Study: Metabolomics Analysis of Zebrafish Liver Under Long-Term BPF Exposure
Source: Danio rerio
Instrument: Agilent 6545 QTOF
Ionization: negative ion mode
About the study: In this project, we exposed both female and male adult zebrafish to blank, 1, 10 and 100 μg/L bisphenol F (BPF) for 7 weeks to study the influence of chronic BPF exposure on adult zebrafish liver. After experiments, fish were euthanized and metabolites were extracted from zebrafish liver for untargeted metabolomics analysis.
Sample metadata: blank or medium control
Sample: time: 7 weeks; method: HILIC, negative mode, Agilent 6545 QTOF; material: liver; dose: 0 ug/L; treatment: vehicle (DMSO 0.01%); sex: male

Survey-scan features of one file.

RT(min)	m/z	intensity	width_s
3.11	101.0	3.9e2	14
3.11	338.9	3.5e2	14
3.16	196.0	7.8e2	13
3.16	111.0	6.4e2	12
3.16	171.1	3.1e2	11
3.18	256.2	4.0e2	20
3.20	210.0	1.1e3	15
3.25	143.1	4.9e2	8
3.28	237.1	7.9e2	103
3.28	272.9	4.8e2	195
3.30	97.0	6.4e2	12
3.30	293.2	5.6e2	18
3.30	157.1	5.6e2	22
3.30	411.1	3.3e2	43
3.31	166.1	3.1e3	161
3.31	499.1	3.5e2	43
3.33	105.9	3.9e2	36
3.35	311.2	7.9e2	19
3.35	335.9	3.9e2	63
3.35	485.1	3.8e2	53
3.35	101.0	3.3e2	17
3.38	135.0	3.6e2	9
3.40	89.0	2.6e3	19
3.40	372.0	3.9e2	13
3.41	218.1	1.4e3	19
3.41	198.0	3.7e2	14
3.43	97.0	5.7e2	19
3.43	392.1	5.0e2	17
3.44	101.1	3.5e2	16
3.44	238.1	3.0e2	6
3.46	336.9	1.7e3	72
3.48	141.0	3.8e2	15
3.49	256.2	3.3e2	10
3.51	351.0	5.9e2	20
3.51	396.9	4.8e2	63
3.51	143.1	3.4e2	12
3.54	136.0	4.2e2	28
3.56	311.2	7.4e2	47
3.56	157.1	5.4e2	14
3.56	73.0	5.3e2	18
3.56	127.0	3.9e2	18
3.58	145.0	1.1e3	18
3.59	177.0	1.7e3	19
3.61	293.1	5.5e2	8
3.63	256.2	3.3e2	15
3.69	160.1	4.1e2	13
3.74	152.0	5.9e3	21
3.74	414.9	5.2e2	62
3.74	105.9	3.4e2	15
3.79	227.0	8.3e2	20
3.79	474.8	4.7e2	61
3.79	157.1	4.1e2	22
3.79	338.9	3.4e2	37
3.81	129.0	6.5e2	32
3.81	154.0	3.3e2	15
3.83	99.0	5.7e2	22
3.83	173.0	5.3e2	24
3.83	97.0	5.0e2	12
3.84	101.0	3.4e2	16
3.84	136.0	3.2e2	9
3.86	164.1	5.6e2	16
3.86	338.0	3.7e2	9
3.86	229.0	3.5e2	26
3.86	101.0	3.1e2	13
3.88	115.0	5.2e2	38
3.91	147.0	2.9e2	12
3.93	229.1	2.9e2	12
3.96	97.0	5.4e2	21
3.99	101.0	3.2e2	9
4.01	411.1	2.9e2	7
4.03	173.0	3.3e2	42
4.04	169.1	1.4e3	19
4.04	293.2	6.0e2	36
4.04	162.1	4.2e2	7
4.06	178.1	2.3e3	10
4.06	116.1	1.1e3	10
4.07	157.1	4.6e2	19
4.07	118.1	4.4e2	7
4.11	143.1	3.1e2	20
4.12	353.2	4.5e2	5
4.12	101.0	3.2e2	22
4.14	130.1	1.9e3	10
4.14	135.0	1.2e3	10
4.16	267.1	1.9e3	10
4.16	304.1	6.1e2	12
4.17	449.0	3.6e2	5
4.17	160.1	3.5e2	7
4.17	105.9	3.1e2	17
4.27	97.0	4.0e2	14
4.29	320.1	4.2e2	8
4.36	376.9	3.2e2	16
4.37	311.2	5.2e2	43
4.37	396.9	3.9e2	17
4.39	336.9	1.3e3	46
4.41	414.9	4.5e2	22
4.41	97.0	4.2e2	35
4.41	293.1	3.8e2	8
4.46	474.8	5.0e2	19
4.46	141.0	4.6e2	32
4.46	335.9	3.5e2	19
4.47	127.0	5.3e2	22
4.49	256.1	5.5e2	40
4.49	147.0	3.7e2	29
4.51	206.1	3.7e2	6
4.52	343.1	7.3e2	64
4.54	91.0	2.1e3	18
4.57	125.0	1.6e4	22
4.57	128.0	6.6e3	7
4.57	302.0	2.1e3	7
4.57	299.0	1.3e3	21
4.59	144.0	7.4e2	5
4.59	196.1	6.7e2	6
4.59	150.0	6.3e2	10
4.59	80.0	4.0e2	20
4.61	189.0	3.1e3	6
4.61	138.0	1.4e3	6
4.61	151.0	5.2e2	8
4.61	203.0	4.2e2	4
4.62	146.0	2.0e3	7
4.62	179.1	1.1e3	7
4.64	162.1	6.8e2	6
4.64	148.0	5.5e2	6
4.64	322.0	5.3e2	5
4.64	335.9	4.0e2	19
4.66	101.1	3.0e2	6
4.67	173.0	3.3e2	8
4.69	215.1	5.6e2	36
4.69	474.8	5.1e2	18
4.70	143.1	3.5e2	9
4.70	105.9	3.4e2	25
4.75	78.9	2.7e3	7
4.75	252.9	1.7e3	7
4.75	254.9	1.6e3	7
4.75	332.9	4.4e2	5
4.77	80.9	3.0e3	7
4.79	171.0	1.3e3	19
4.79	87.0	3.5e2	44
4.82	175.0	5.8e2	20
4.82	115.1	4.8e2	146
4.82	143.1	4.2e2	43
4.84	414.9	5.0e2	18
4.84	293.0	4.8e2	29
4.85	101.0	3.3e2	27
4.87	173.0	6.4e3	21
4.87	153.0	5.8e2	7
4.87	396.9	4.0e2	16
4.89	229.1	4.7e2	74
4.90	154.9	1.2e3	22
4.90	211.0	7.5e2	8
4.90	410.0	6.6e2	6
4.90	236.1	6.1e2	6
4.92	116.1	1.1e3	8
4.94	171.1	1.9e3	5
4.94	89.0	3.8e2	8
4.94	105.0	3.2e2	6
4.97	171.1	2.3e3	5
4.97	114.1	9.0e2	8
5.00	125.9	4.6e2	19
5.00	246.1	4.4e2	6
5.02	97.0	2.6e3	9
5.02	99.0	9.0e2	8
5.02	123.9	6.7e2	15
5.02	288.9	5.3e2	11
5.02	348.9	4.5e2	12
5.02	132.0	4.0e2	7
5.04	208.9	8.5e3	12
5.05	210.9	3.4e3	13
5.05	138.0	8.0e2	4
5.05	346.9	4.8e2	12
5.05	131.0	4.8e2	10
5.07	286.9	1.1e3	13
5.10	212.0	4.7e2	9
5.10	179.1	3.4e2	6
5.12	138.0	1.5e3	8
5.14	312.0	4.4e2	7
5.17	135.0	1.1e3	9
5.20	194.9	1.7e3	209
5.20	336.9	1.2e3	27
5.20	474.8	3.7e2	21
5.22	184.1	6.3e2	84
5.22	414.9	3.6e2	24
5.25	173.0	1.1e3	31
5.25	343.1	3.3e2	15
5.27	101.0	4.1e2	87
5.29	310.1	4.8e2	7
5.30	187.1	5.6e2	6
5.30	305.0	4.4e2	6
5.30	131.0	3.9e2	4
5.30	325.2	3.1e2	28
5.32	396.9	3.3e2	23
5.32	105.9	3.1e2	16
5.33	292.9	6.9e2	28
5.33	293.2	4.8e2	39
5.33	140.1	4.5e2	89
5.33	169.1	4.1e2	24
5.38	97.0	7.2e2	23
5.38	180.1	5.2e2	7
5.38	354.0	5.2e2	7
5.42	165.0	6.3e2	22
5.45	232.9	1.7e3	32
